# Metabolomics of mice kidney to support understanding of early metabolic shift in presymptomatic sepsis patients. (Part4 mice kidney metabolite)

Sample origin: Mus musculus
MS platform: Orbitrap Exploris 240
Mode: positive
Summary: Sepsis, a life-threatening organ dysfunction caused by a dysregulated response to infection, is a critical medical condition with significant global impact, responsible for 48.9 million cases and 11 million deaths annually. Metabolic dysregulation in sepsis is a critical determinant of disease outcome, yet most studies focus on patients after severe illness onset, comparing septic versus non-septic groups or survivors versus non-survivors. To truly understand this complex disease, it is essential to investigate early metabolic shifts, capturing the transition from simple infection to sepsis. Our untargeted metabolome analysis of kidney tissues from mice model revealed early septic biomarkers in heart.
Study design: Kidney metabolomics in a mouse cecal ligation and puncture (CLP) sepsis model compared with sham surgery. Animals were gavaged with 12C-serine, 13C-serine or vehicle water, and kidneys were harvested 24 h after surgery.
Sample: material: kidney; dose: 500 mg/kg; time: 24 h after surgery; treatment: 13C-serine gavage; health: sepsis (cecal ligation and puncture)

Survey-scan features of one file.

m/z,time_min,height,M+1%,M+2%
504.231,5.90,3.8e5,-,-
331.198,5.91,1.6e6,-,-
594.026,5.91,1.4e6,96,-
281.099,5.91,1.1e6,-,-
512.745,5.91,1.1e6,54,-
318.202,5.91,9.4e5,-,-
393.212,5.91,9.0e5,-,-
333.192,5.91,7.3e5,-,-
488.211,5.91,6.9e5,52,-
655.009,5.91,5.6e5,90,-
528.713,5.91,4.8e5,-,-
403.266,5.91,4.3e5,-,-
353.180,5.91,3.9e5,-,-
599.336,5.91,3.9e5,-,-
677.706,5.91,3.8e5,109,-
373.281,5.93,1.9e6,20,-
564.325,5.93,8.1e5,51,-
437.251,5.93,7.5e5,18,-
607.854,5.93,7.4e5,56,-
253.128,5.93,7.2e5,-,-
566.294,5.93,5.8e5,-,-
457.775,5.93,5.1e5,-,-
347.192,5.93,4.5e5,-,-
405.572,5.93,3.8e5,-,-
439.224,5.94,1.7e6,43,-
481.743,5.94,1.1e6,49,-
350.171,5.94,7.3e5,-,-
242.666,5.94,6.9e5,-,-
693.893,5.94,6.7e5,57,-
466.274,5.94,5.7e5,-,-
496.780,5.94,5.3e5,-,-
363.766,5.94,4.7e5,-,-
727.872,5.94,4.6e5,79,-
487.782,5.94,4.6e5,71,-
279.137,5.94,4.3e5,-,-
300.099,5.95,2.5e6,-,-
584.839,5.95,2.1e6,58,-
344.211,5.95,2.1e6,-,-
476.249,5.95,1.1e6,43,-
261.090,5.95,1.1e6,-,-
